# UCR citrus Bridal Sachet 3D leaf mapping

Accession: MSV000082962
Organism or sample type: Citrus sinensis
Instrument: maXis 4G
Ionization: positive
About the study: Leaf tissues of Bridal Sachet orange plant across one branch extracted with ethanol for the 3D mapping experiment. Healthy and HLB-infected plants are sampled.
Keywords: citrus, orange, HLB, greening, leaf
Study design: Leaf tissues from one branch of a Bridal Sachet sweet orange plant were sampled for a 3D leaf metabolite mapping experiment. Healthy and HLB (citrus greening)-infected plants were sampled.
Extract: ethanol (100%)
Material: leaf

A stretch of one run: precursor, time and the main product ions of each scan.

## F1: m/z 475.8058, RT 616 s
467.7954 (61), 467.2920 (70), 464.8166 (31), 435.0788 (32), 411.7385 (38), 411.2212 (49), 408.7597 (34), 361.2175 (37), 277.2145 (50), 188.0993 (45), 177.1161 (48), 133.0795 (77), 113.1287 (47), 89.0579 (100)

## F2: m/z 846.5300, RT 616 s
846.5234 (100), 843.5963 (10), 842.5715 (41), 807.9919 (11), 453.9264 (7), 419.2276 (6), 413.2588 (9), 375.1910 (6), 357.8032 (6), 317.2037 (6), 259.1173 (7), 233.8037 (5), 215.9846 (5), 203.0592 (6)

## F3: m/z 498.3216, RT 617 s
496.3247 (25), 495.3191 (100), 433.7361 (18), 433.2391 (16), 326.7028 (15), 278.2223 (16), 210.1110 (35), 209.1193 (21), 177.1101 (41), 150.0931 (16), 147.0758 (13), 131.0691 (17), 117.0892 (14), 89.0616 (14)

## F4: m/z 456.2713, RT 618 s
456.2718 (100), 453.7933 (12), 389.2150 (30), 352.8151 (13), 285.1605 (11), 271.1451 (10), 221.1392 (16), 209.1175 (11), 189.1639 (10), 166.0893 (11), 140.0056 (12), 135.0789 (9), 133.0556 (12), 80.9440 (18)

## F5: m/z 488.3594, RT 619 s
488.3620 (72), 472.3352 (42), 471.3344 (100), 360.2111 (7), 359.2062 (55), 277.2171 (18), 234.1910 (10), 233.1881 (35), 209.1144 (9), 177.1104 (13), 165.0862 (10), 133.0822 (15), 121.0653 (7), 89.0555 (11)

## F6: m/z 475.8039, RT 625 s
473.3247 (53), 408.7439 (67), 320.1774 (75), 304.1950 (42), 254.1439 (67), 233.1903 (54), 191.0999 (37), 177.1078 (40), 175.1010 (71), 134.0857 (58), 133.0822 (100), 121.0623 (70), 116.9978 (41), 89.0558 (65)

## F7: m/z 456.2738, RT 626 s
456.2747 (100), 445.2748 (18), 407.2043 (13), 389.2137 (12), 309.7016 (9), 251.0790 (9), 248.1342 (19), 221.1503 (10), 188.0952 (9), 155.0970 (9), 133.0823 (11), 122.0620 (9), 114.1320 (15), 89.0540 (12)

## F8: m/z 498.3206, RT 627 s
496.3245 (14), 495.8435 (10), 495.3225 (100), 487.3208 (9), 363.1991 (10), 347.2491 (9), 304.2058 (11), 208.1551 (8), 177.1090 (13), 165.0890 (25), 144.0748 (16), 133.0853 (19), 121.0974 (8), 89.0520 (9)

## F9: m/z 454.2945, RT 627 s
452.2942 (52), 452.2599 (42), 451.2990 (70), 445.2761 (30), 408.9998 (29), 389.2205 (100), 387.2346 (34), 314.6712 (34), 277.2156 (32), 239.1262 (35), 233.1918 (48), 188.1052 (38), 133.0825 (34), 113.1292 (42)

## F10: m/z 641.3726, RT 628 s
641.3653 (100), 639.3724 (19), 639.2556 (7), 605.2711 (9), 508.3075 (9), 500.7862 (9), 478.7670 (9), 449.1071 (8), 359.1835 (7), 327.1507 (7), 253.8807 (7), 146.0971 (10), 129.0657 (7), 119.0317 (7)

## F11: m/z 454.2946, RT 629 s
452.2893 (60), 451.2956 (100), 450.2740 (52), 445.7633 (60), 428.3056 (45), 408.2327 (62), 389.7191 (72), 389.2260 (60), 304.2005 (48), 232.1309 (60), 215.0904 (58), 177.1101 (43), 155.1008 (43), 89.0587 (73)

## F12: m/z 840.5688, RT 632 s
840.5741 (100), 824.5476 (5), 823.5416 (17), 567.3040 (2), 562.7652 (2), 365.2667 (3), 279.1538 (2), 277.2208 (4), 233.1879 (6), 211.1320 (2), 177.1055 (3), 133.0856 (5), 121.0647 (2), 89.0574 (6)

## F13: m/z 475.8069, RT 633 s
472.3690 (39), 467.2885 (55), 465.3192 (49), 464.8183 (48), 459.2852 (48), 408.7603 (45), 277.2176 (77), 248.1331 (71), 233.1829 (67), 209.1203 (75), 177.1041 (74), 147.0780 (36), 133.0837 (100), 89.0546 (75)

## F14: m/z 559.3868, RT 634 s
559.3899 (100), 447.2618 (65), 321.2414 (12), 309.1816 (24), 277.2184 (55), 233.1855 (19), 221.1366 (21), 177.1112 (21), 166.0911 (19), 165.0863 (13), 133.0815 (76), 121.0623 (22), 113.1198 (13), 89.0556 (20)

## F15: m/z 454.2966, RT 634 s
454.2921 (56), 452.3014 (83), 451.3011 (100), 389.2165 (67), 278.2185 (40), 257.0045 (31), 208.8870 (31), 165.0955 (49), 155.0948 (32), 147.0739 (27), 144.0706 (27), 121.0529 (27), 107.0648 (26), 89.0589 (47)

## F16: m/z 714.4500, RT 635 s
714.4484 (100), 711.5002 (5), 710.4985 (2), 694.4820 (2), 641.3531 (3), 623.1766 (2), 435.2078 (2), 375.1981 (3), 301.1534 (2), 243.1230 (5), 232.0851 (2), 216.1003 (2), 215.0915 (2), 199.0975 (3)

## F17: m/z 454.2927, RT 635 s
452.2990 (46), 451.3019 (100), 445.2804 (49), 389.2093 (43), 364.1860 (29), 282.1899 (46), 276.1778 (29), 187.1487 (31), 177.1179 (39), 166.0922 (37), 165.0893 (49), 133.0823 (33), 121.0624 (31), 89.0549 (27)

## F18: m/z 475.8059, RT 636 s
473.3327 (76), 464.8157 (48), 459.2876 (57), 411.7321 (62), 353.1973 (60), 334.1992 (45), 322.2374 (44), 301.7176 (49), 277.2111 (57), 265.1636 (54), 254.1555 (55), 188.0952 (44), 133.0849 (100), 89.0559 (73)

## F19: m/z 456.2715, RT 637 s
456.2742 (100), 454.2414 (15), 453.8036 (15), 389.2122 (24), 349.1826 (13), 271.1586 (24), 265.1698 (15), 222.1418 (13), 210.1180 (12), 188.1050 (16), 178.1318 (18), 177.1108 (14), 144.0770 (14), 89.0610 (16)

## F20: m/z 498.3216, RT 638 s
496.3172 (39), 495.3232 (100), 494.3387 (21), 489.3141 (25), 475.8948 (15), 430.7629 (17), 407.2107 (17), 304.1945 (19), 277.2202 (20), 271.1462 (17), 254.1299 (15), 253.1297 (16), 177.1149 (20), 89.0585 (16)

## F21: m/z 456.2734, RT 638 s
456.2710 (100), 454.1603 (6), 453.7654 (9), 393.2142 (12), 389.7307 (9), 389.2269 (7), 345.7047 (9), 290.0166 (7), 248.1364 (7), 177.1022 (16), 165.0901 (8), 154.9199 (7), 144.0766 (9), 89.0562 (7)

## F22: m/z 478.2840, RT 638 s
478.2897 (100), 459.2933 (20), 412.2328 (28), 411.7601 (17), 411.7346 (15), 411.2292 (19), 191.0379 (14), 177.0971 (14), 166.0923 (19), 165.0919 (28), 147.0761 (19), 144.0760 (20), 133.0818 (14), 89.0542 (29)

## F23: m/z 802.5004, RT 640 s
802.4985 (100), 799.5380 (10), 798.5363 (9), 797.3998 (3), 587.4954 (3), 332.1798 (3), 331.1786 (5), 273.1194 (3), 260.8335 (3), 185.9746 (3), 172.0871 (3), 172.0664 (3), 134.0973 (4), 83.0428 (3)

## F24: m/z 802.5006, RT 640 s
802.4991 (100), 800.5649 (2), 799.5669 (6), 798.5441 (12), 669.4462 (3), 567.3065 (4), 481.2281 (3), 479.2498 (3), 392.2022 (3), 287.1479 (3), 246.1093 (5), 243.1203 (7), 190.0898 (2), 161.1309 (2)

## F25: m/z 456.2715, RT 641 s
456.2691 (100), 454.3082 (16), 454.2282 (16), 453.2681 (15), 272.9335 (9), 216.0940 (9), 177.1110 (23), 166.0881 (10), 144.0735 (9), 133.0825 (9), 127.0456 (8), 89.0535 (17), 80.9450 (11), 80.0480 (10)

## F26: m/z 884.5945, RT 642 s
884.5961 (100), 867.5643 (16), 757.4574 (9), 277.2146 (16), 275.2434 (9), 271.1750 (9), 234.1943 (9), 233.1939 (25), 221.1388 (10), 209.1235 (11), 177.1199 (8), 133.0837 (11), 121.0491 (9), 89.0557 (13)

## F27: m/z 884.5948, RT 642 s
884.5926 (100), 868.5797 (4), 867.5579 (7), 713.4459 (5), 463.2637 (3), 277.2157 (7), 270.9794 (3), 234.1989 (3), 233.1924 (8), 177.1113 (5), 167.0941 (2), 165.0922 (3), 147.0798 (5), 133.0839 (9)

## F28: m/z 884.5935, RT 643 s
884.5906 (100), 869.8193 (3), 867.5966 (8), 754.8162 (4), 451.2512 (4), 352.1901 (3), 321.2523 (4), 314.8561 (3), 277.2168 (7), 277.1159 (3), 233.1926 (5), 176.0981 (3), 133.0808 (6), 89.0529 (7)

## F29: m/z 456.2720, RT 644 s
456.2674 (100), 451.2279 (7), 421.2570 (5), 389.2175 (8), 331.1762 (8), 276.1529 (8), 254.1376 (6), 226.1189 (12), 188.0981 (9), 184.8728 (6), 177.1195 (7), 166.0890 (11), 144.0812 (6), 89.0522 (10)

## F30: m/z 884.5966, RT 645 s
884.5977 (100), 867.5692 (13), 749.3815 (7), 277.2128 (9), 271.1526 (7), 233.1893 (14), 177.1125 (8), 171.0641 (9), 141.0698 (6), 135.0896 (7), 133.0898 (10), 121.0634 (13), 89.0566 (11), 87.0482 (5)

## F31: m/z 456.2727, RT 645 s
456.2697 (100), 445.2747 (20), 435.8043 (12), 390.7133 (12), 389.2112 (46), 326.2106 (16), 259.0872 (15), 218.0956 (16), 209.1203 (13), 190.9851 (13), 166.0867 (16), 155.0974 (17), 133.0857 (45), 89.0527 (20)

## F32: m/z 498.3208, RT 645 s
496.3238 (16), 495.8365 (16), 495.3246 (100), 489.2990 (21), 487.3123 (18), 486.8461 (19), 433.2455 (19), 350.1893 (15), 243.1596 (17), 233.1911 (29), 226.9533 (16), 188.1016 (14), 165.0872 (17), 89.0548 (33)

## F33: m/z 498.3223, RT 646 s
496.3303 (33), 495.3201 (100), 489.3067 (13), 487.8355 (10), 433.2502 (19), 431.2697 (12), 326.7162 (10), 265.1699 (14), 233.1864 (13), 221.1362 (12), 188.1021 (16), 177.1234 (9), 133.0878 (11), 121.0636 (14)

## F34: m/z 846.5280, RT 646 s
846.5251 (100), 843.5690 (11), 842.5891 (11), 825.5529 (6), 808.0226 (5), 595.3432 (4), 479.2737 (5), 435.2243 (10), 331.1799 (4), 303.1410 (5), 272.1561 (5), 233.1912 (5), 147.0841 (5), 89.0574 (4)

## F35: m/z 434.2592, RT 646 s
434.2579 (100), 416.2451 (14), 415.2540 (64), 407.2144 (12), 386.7379 (8), 337.1531 (9), 327.1729 (9), 208.1290 (11), 175.0835 (8), 133.0836 (29), 120.0888 (10), 91.0522 (9), 89.0536 (9), 87.9770 (11)

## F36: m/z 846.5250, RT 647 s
846.5272 (100), 844.7014 (5), 843.5958 (7), 842.5759 (11), 807.9843 (9), 713.4604 (10), 596.3325 (4), 595.3268 (6), 487.1840 (5), 448.2169 (5), 375.2005 (5), 213.1049 (4), 171.0595 (7), 162.9015 (4)

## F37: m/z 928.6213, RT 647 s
928.6176 (100), 925.0373 (13), 924.0460 (37), 913.5975 (19), 911.5925 (24), 896.5612 (12), 726.9475 (17), 710.2007 (12), 265.1623 (13), 233.1878 (19), 233.1462 (17), 217.1692 (16), 211.1309 (14), 159.0817 (12)

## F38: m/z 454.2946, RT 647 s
454.3000 (27), 452.2921 (25), 451.2922 (100), 445.8005 (25), 445.2853 (37), 389.2166 (59), 277.2165 (31), 233.1953 (44), 232.1298 (25), 213.1179 (34), 210.1169 (38), 165.0928 (53), 147.9336 (29), 89.0558 (34)

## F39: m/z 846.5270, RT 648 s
846.5277 (100), 843.5367 (7), 842.5708 (11), 825.5460 (6), 825.5085 (5), 808.0060 (9), 807.9681 (9), 773.4398 (5), 757.4639 (5), 694.0036 (5), 563.3095 (5), 215.0920 (6), 183.0989 (6), 121.0639 (7)

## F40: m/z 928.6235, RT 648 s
925.0296 (64), 912.5706 (60), 605.4937 (45), 471.3387 (55), 447.2102 (43), 296.7862 (41), 271.1144 (43), 233.1926 (100), 195.9776 (60), 177.1004 (48), 133.0824 (45), 121.0593 (48), 107.0666 (43), 89.0572 (41)

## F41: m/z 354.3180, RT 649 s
354.3187 (31), 349.3226 (11), 332.3107 (19), 331.3030 (75), 313.3004 (13), 303.2876 (11), 298.9034 (12), 245.9814 (15), 227.1281 (100), 165.0912 (21), 139.0681 (15), 133.0815 (16), 109.0608 (14), 94.0700 (11)

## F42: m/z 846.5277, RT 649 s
846.5264 (100), 842.5694 (11), 809.0086 (4), 807.9922 (12), 787.9310 (4), 773.4152 (5), 611.3452 (5), 419.2238 (5), 281.1376 (5), 246.1039 (6), 244.1410 (5), 172.0766 (4), 156.0304 (4), 90.0605 (4)

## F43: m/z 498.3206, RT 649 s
498.3166 (28), 496.3235 (25), 495.3185 (100), 486.8391 (18), 393.1945 (14), 392.2401 (17), 326.7019 (15), 243.1463 (31), 232.1313 (13), 186.1230 (19), 177.1076 (15), 166.0923 (26), 134.0881 (13), 89.0567 (34)

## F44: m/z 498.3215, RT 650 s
496.3152 (28), 495.3246 (100), 495.2844 (10), 495.2462 (10), 489.3004 (13), 486.8488 (9), 472.1454 (8), 457.2521 (11), 433.2325 (9), 326.2067 (11), 208.1401 (8), 165.0888 (9), 133.0841 (23), 87.0456 (9)

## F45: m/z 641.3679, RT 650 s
641.3716 (100), 639.3715 (35), 638.9474 (6), 584.7436 (6), 583.4297 (5), 576.6824 (8), 570.3077 (9), 486.8488 (5), 449.9767 (5), 384.7154 (7), 252.8335 (6), 233.1602 (9), 171.0107 (8), 128.9478 (9)

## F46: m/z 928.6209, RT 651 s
928.6219 (100), 925.0375 (10), 924.0201 (8), 913.5691 (10), 911.5938 (8), 909.7364 (8), 861.9588 (14), 771.3812 (10), 757.4679 (10), 271.1530 (11), 233.1867 (16), 165.0897 (14), 148.0827 (9), 89.0568 (14)

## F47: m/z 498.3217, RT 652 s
496.3278 (33), 495.3228 (100), 487.3301 (17), 486.8295 (15), 433.2402 (26), 431.2647 (14), 430.7552 (18), 277.2203 (21), 210.1175 (21), 178.1182 (18), 166.0884 (12), 131.0730 (14), 89.0566 (24), 80.0500 (17)

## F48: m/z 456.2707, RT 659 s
456.2705 (100), 453.2707 (17), 445.2884 (19), 437.2434 (10), 417.1146 (11), 390.2297 (9), 389.7122 (9), 389.2040 (14), 271.1572 (11), 249.1102 (10), 221.1359 (10), 177.1122 (24), 121.0518 (10), 89.0578 (24)

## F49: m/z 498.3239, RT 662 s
496.3259 (53), 495.7710 (16), 495.3205 (100), 487.3344 (29), 431.2668 (19), 304.7034 (17), 277.2201 (29), 233.1871 (15), 219.1205 (20), 208.1449 (14), 199.1248 (21), 165.0863 (27), 158.9658 (13), 89.0523 (19)

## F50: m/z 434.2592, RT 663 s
434.2604 (100), 419.2357 (18), 416.2666 (16), 415.2523 (52), 409.2297 (12), 367.2737 (14), 345.6949 (11), 242.0158 (14), 234.1903 (12), 200.9977 (11), 165.0902 (13), 156.0997 (10), 133.0832 (11), 124.0763 (18)

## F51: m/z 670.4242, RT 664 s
670.4235 (100), 667.4781 (3), 667.4526 (2), 666.4760 (3), 597.3198 (2), 435.2192 (4), 419.2267 (2), 347.1631 (2), 331.1717 (3), 287.1451 (2), 262.1002 (2), 243.1251 (2), 199.0926 (2), 155.0667 (2)

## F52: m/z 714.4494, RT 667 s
714.4482 (100), 711.5143 (7), 710.5062 (4), 710.4597 (3), 479.2345 (2), 375.1985 (2), 303.1527 (2), 287.1497 (2), 259.1164 (2), 243.1158 (2), 234.1901 (2), 232.0934 (2), 199.0900 (3), 171.0613 (2)

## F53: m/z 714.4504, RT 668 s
714.4509 (100), 711.4888 (4), 479.2503 (2), 375.1934 (2), 347.1661 (3), 315.1765 (2), 311.2981 (2), 287.1451 (2), 277.2216 (2), 216.0895 (2), 199.0945 (2), 185.0747 (2), 127.0350 (2), 89.0520 (2)

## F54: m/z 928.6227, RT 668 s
928.6140 (100), 924.0382 (10), 912.5873 (9), 765.0256 (10), 757.4680 (17), 713.4572 (14), 680.9938 (10), 669.4418 (11), 478.2896 (13), 296.9442 (9), 277.2195 (13), 247.9395 (12), 212.9147 (11), 89.0533 (16)

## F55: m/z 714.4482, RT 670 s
714.4501 (100), 712.3914 (2), 711.4959 (3), 710.4967 (5), 641.3542 (3), 479.2512 (3), 391.1995 (2), 287.1500 (2), 278.2262 (2), 234.1924 (2), 233.1888 (3), 199.0943 (3), 155.0699 (2), 132.0595 (2)

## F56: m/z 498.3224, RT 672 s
496.3282 (16), 495.3191 (100), 489.8055 (13), 489.3138 (11), 431.7622 (7), 431.2645 (13), 399.2496 (7), 302.2316 (6), 254.1497 (7), 221.1367 (8), 215.0957 (6), 133.0838 (11), 121.0638 (17), 89.0577 (11)

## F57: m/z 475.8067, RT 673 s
475.8059 (39), 473.3471 (40), 459.2783 (93), 411.2365 (100), 408.7542 (66), 368.2029 (33), 363.1833 (38), 277.2188 (49), 233.1961 (61), 221.1351 (55), 209.1143 (41), 208.8610 (33), 177.1135 (50), 133.0836 (41)

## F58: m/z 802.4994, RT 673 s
802.5013 (100), 799.5462 (8), 798.5519 (12), 551.3098 (5), 523.2684 (4), 463.2674 (5), 435.2137 (3), 376.2055 (6), 375.2030 (6), 199.0949 (6), 184.0706 (5), 183.0958 (3), 171.0618 (7), 87.0388 (4)

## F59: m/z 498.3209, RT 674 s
496.3228 (24), 495.3223 (100), 489.8038 (9), 487.3228 (11), 481.2559 (11), 433.7458 (13), 433.2515 (12), 282.1846 (9), 254.1452 (14), 248.1374 (10), 177.1082 (11), 165.0935 (12), 144.0792 (11), 133.0904 (12)

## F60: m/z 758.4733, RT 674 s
758.4755 (100), 755.5750 (2), 754.5109 (4), 686.3922 (2), 685.3777 (3), 523.2801 (3), 479.2425 (3), 435.2232 (3), 375.2003 (4), 359.2103 (2), 331.1763 (3), 262.1053 (3), 233.1949 (3), 215.0867 (4)

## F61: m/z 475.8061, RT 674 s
475.8052 (40), 467.2895 (58), 459.2775 (42), 411.2268 (50), 348.2153 (31), 233.1924 (37), 221.1376 (35), 188.1133 (41), 177.1124 (100), 166.0868 (29), 165.0920 (40), 147.0795 (38), 133.0813 (59), 89.0559 (66)

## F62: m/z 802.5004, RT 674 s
802.4977 (100), 800.5544 (5), 799.5450 (6), 798.5468 (15), 798.4996 (3), 729.3915 (3), 567.2984 (4), 287.1439 (3), 278.2264 (3), 259.1166 (4), 246.1055 (3), 244.1297 (3), 227.1236 (6), 171.0638 (5)

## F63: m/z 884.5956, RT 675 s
884.5991 (100), 868.5942 (4), 867.5657 (9), 713.4332 (5), 645.3029 (4), 567.3358 (4), 278.2256 (6), 277.2152 (7), 277.0565 (4), 233.1946 (3), 150.0625 (4), 133.0875 (7), 133.0716 (4), 89.0564 (8)

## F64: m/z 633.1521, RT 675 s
633.1503 (100), 373.0975 (23), 371.1078 (7), 361.0211 (8), 357.0738 (11), 356.0689 (7), 355.0717 (10), 301.0599 (9), 300.0618 (6), 299.0604 (10), 287.0075 (7), 225.0413 (11), 224.0600 (9), 223.0644 (10)

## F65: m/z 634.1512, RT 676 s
634.1520 (100), 374.0982 (19), 373.1027 (15), 372.1041 (7), 371.1076 (7), 359.0604 (7), 358.0742 (5), 357.0713 (4), 299.0611 (4), 288.0128 (5), 228.0380 (5), 227.0387 (8), 226.0471 (6), 225.0513 (6)

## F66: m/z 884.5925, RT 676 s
884.5961 (100), 868.5646 (4), 867.5527 (10), 757.4735 (4), 721.5829 (4), 713.4354 (6), 686.7464 (4), 277.2133 (14), 233.1853 (7), 177.1103 (9), 165.0953 (5), 150.0765 (4), 133.0826 (7), 89.0544 (10)

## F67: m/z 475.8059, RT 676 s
467.2906 (57), 465.3134 (56), 411.7286 (46), 411.2307 (78), 408.7520 (51), 400.2494 (38), 357.9751 (42), 277.2200 (72), 265.1635 (43), 166.0862 (56), 149.1126 (37), 149.0942 (51), 147.0773 (45), 133.0808 (100)

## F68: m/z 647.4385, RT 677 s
647.4412 (100), 644.3669 (33), 559.3833 (20), 535.3118 (22), 278.2265 (16), 277.2181 (16), 233.1865 (45), 221.1385 (24), 211.1401 (16), 177.1092 (47), 147.0788 (17), 133.0852 (54), 89.0549 (26), 87.0414 (31)

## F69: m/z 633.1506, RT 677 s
633.1465 (100), 631.4310 (7), 621.9073 (8), 375.1018 (11), 373.1062 (9), 372.1092 (9), 371.1089 (10), 357.0685 (19), 302.0438 (7), 301.0891 (9), 300.0662 (8), 285.0137 (17), 225.0317 (8), 223.0639 (13)

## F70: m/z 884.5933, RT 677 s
884.5898 (100), 868.6213 (7), 867.5724 (10), 713.4521 (7), 673.6171 (5), 397.2453 (7), 277.2135 (23), 233.1871 (16), 222.1382 (4), 177.1167 (5), 165.0955 (5), 133.0840 (18), 121.0534 (4), 89.0551 (15)

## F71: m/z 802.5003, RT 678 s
802.5026 (100), 799.5465 (5), 798.5333 (10), 669.4412 (2), 567.2984 (3), 551.3062 (3), 438.1642 (2), 377.2070 (2), 375.1960 (4), 347.1614 (3), 315.1979 (3), 234.1892 (3), 223.1471 (2), 183.0969 (3)

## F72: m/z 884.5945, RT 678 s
884.5941 (100), 867.5647 (5), 714.4404 (2), 397.2520 (3), 383.1265 (3), 278.2188 (2), 277.2130 (4), 234.1910 (3), 233.1838 (7), 177.1149 (3), 133.0818 (13), 115.0736 (4), 113.0636 (3), 89.0557 (5)

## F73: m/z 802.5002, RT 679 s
802.4995 (100), 799.5385 (4), 798.5498 (15), 730.4131 (2), 729.3945 (3), 595.3237 (2), 567.3077 (2), 551.3000 (4), 464.2494 (2), 391.1954 (3), 315.1777 (3), 287.1409 (3), 257.1305 (4), 184.0761 (4)

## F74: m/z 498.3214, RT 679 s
496.3231 (35), 495.3210 (100), 489.8073 (16), 434.2505 (16), 431.2735 (14), 277.2079 (20), 254.1445 (13), 233.1928 (17), 199.1027 (12), 177.1101 (18), 165.0894 (14), 133.0871 (17), 121.0614 (20), 89.0527 (42)

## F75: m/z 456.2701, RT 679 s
456.2737 (100), 454.2902 (6), 453.7929 (13), 445.2640 (5), 389.2125 (15), 276.1520 (7), 233.1875 (6), 210.1137 (6), 188.0985 (9), 166.0912 (9), 165.0886 (8), 155.0975 (6), 141.0544 (6), 89.0560 (8)

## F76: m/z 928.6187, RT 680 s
928.6258 (100), 912.5949 (10), 842.3644 (12), 757.4584 (15), 711.4373 (9), 685.0084 (8), 621.0777 (8), 566.9816 (12), 509.3150 (8), 233.1917 (14), 177.1186 (11), 145.0601 (9), 133.0844 (10), 107.0640 (9)

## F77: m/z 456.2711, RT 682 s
456.2707 (100), 453.3489 (5), 389.2233 (9), 299.1747 (4), 277.2163 (5), 254.1598 (5), 252.8693 (5), 232.1219 (6), 188.1037 (6), 177.1086 (4), 166.0952 (5), 144.0803 (5), 121.0606 (6), 89.0565 (7)

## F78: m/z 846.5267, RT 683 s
846.5233 (100), 843.6049 (8), 842.5697 (16), 808.0043 (9), 713.4525 (6), 681.6566 (4), 595.3287 (4), 391.1991 (3), 359.9466 (4), 331.1694 (4), 244.1272 (3), 243.1154 (6), 207.1404 (3), 177.1113 (3)

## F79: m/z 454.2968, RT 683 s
452.3013 (29), 451.2921 (100), 408.7513 (16), 407.2014 (26), 389.7204 (23), 389.2236 (39), 334.2030 (18), 234.1913 (16), 210.1220 (18), 209.1142 (15), 188.1000 (17), 166.0883 (29), 133.0842 (42), 89.0546 (29)

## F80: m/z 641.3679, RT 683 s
641.3725 (100), 639.3721 (9), 639.3139 (6), 631.4727 (5), 577.4370 (5), 567.2399 (6), 549.9515 (5), 516.7836 (8), 500.9749 (5), 381.1311 (5), 335.9250 (7), 329.1784 (5), 287.1911 (6), 91.0740 (6)

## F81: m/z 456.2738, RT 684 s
456.2704 (100), 445.7751 (9), 408.2051 (7), 390.7186 (11), 389.7186 (8), 389.2171 (24), 317.1806 (7), 298.1778 (9), 287.1463 (11), 225.1231 (7), 144.0704 (11), 133.0812 (19), 113.1326 (9), 89.0544 (10)

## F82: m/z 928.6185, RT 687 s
928.6197 (100), 924.0195 (18), 912.6137 (9), 889.5431 (11), 801.5204 (9), 757.4758 (17), 669.4216 (16), 277.2206 (20), 233.1906 (23), 205.0624 (10), 185.0783 (10), 133.0832 (13), 131.0755 (10), 89.0538 (26)

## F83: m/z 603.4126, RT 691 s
603.4153 (100), 601.3513 (31), 600.3101 (28), 560.3828 (22), 491.2819 (22), 476.3509 (24), 367.7581 (22), 321.2503 (22), 305.1754 (21), 277.2173 (84), 261.2193 (21), 233.1905 (39), 166.0926 (24), 89.0563 (59)

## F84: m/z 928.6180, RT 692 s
928.6245 (100), 924.0319 (11), 911.5969 (23), 757.4761 (30), 678.9823 (12), 670.4343 (14), 669.4066 (12), 539.9919 (11), 341.9414 (12), 277.2155 (23), 177.1124 (13), 130.0847 (12), 117.0961 (11), 89.0554 (26)

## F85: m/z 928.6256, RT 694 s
928.6176 (100), 925.0317 (12), 924.0118 (23), 911.5884 (20), 758.4860 (15), 757.4905 (12), 453.9954 (11), 277.2148 (15), 234.1924 (11), 233.1952 (9), 209.1081 (15), 133.0842 (12), 104.0520 (9), 87.0385 (10)

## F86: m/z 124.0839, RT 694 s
124.0849 (100), 118.9628 (7), 101.9412 (4), 84.0547 (5)

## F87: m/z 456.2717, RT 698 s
456.2731 (100), 454.1573 (9), 445.7743 (15), 415.2668 (6), 407.2101 (7), 389.2317 (18), 337.8178 (6), 311.1476 (8), 298.1794 (10), 218.1121 (8), 210.1106 (8), 155.0657 (6), 149.0960 (6), 144.0763 (19)

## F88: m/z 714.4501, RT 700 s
714.4497 (100), 711.4955 (2), 710.4894 (3), 479.2458 (2), 375.1982 (2), 303.1406 (2), 287.1452 (3), 271.1534 (3), 243.1212 (2), 233.1874 (2), 216.0999 (2), 215.0865 (2), 199.0902 (3), 155.0645 (2)

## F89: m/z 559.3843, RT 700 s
559.3911 (74), 557.4460 (13), 556.3160 (12), 553.3665 (14), 447.2610 (47), 365.2665 (12), 277.2181 (100), 233.1929 (17), 209.1180 (12), 191.1122 (15), 177.1124 (22), 161.0937 (12), 133.0852 (65), 89.0516 (17)

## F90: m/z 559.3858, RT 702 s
559.3909 (100), 549.3304 (13), 447.2667 (19), 293.7070 (10), 277.2213 (35), 265.1611 (18), 233.1929 (17), 177.1109 (18), 173.0945 (14), 166.0897 (12), 163.1095 (16), 133.0832 (39), 107.0696 (10), 89.0558 (25)

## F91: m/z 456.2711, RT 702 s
456.2703 (100), 451.2298 (7), 400.2484 (6), 389.2224 (17), 314.1718 (5), 278.1295 (5), 243.1212 (8), 213.0762 (7), 210.1151 (6), 165.0952 (7), 162.0708 (6), 133.0840 (9), 121.0613 (6), 89.0583 (10)
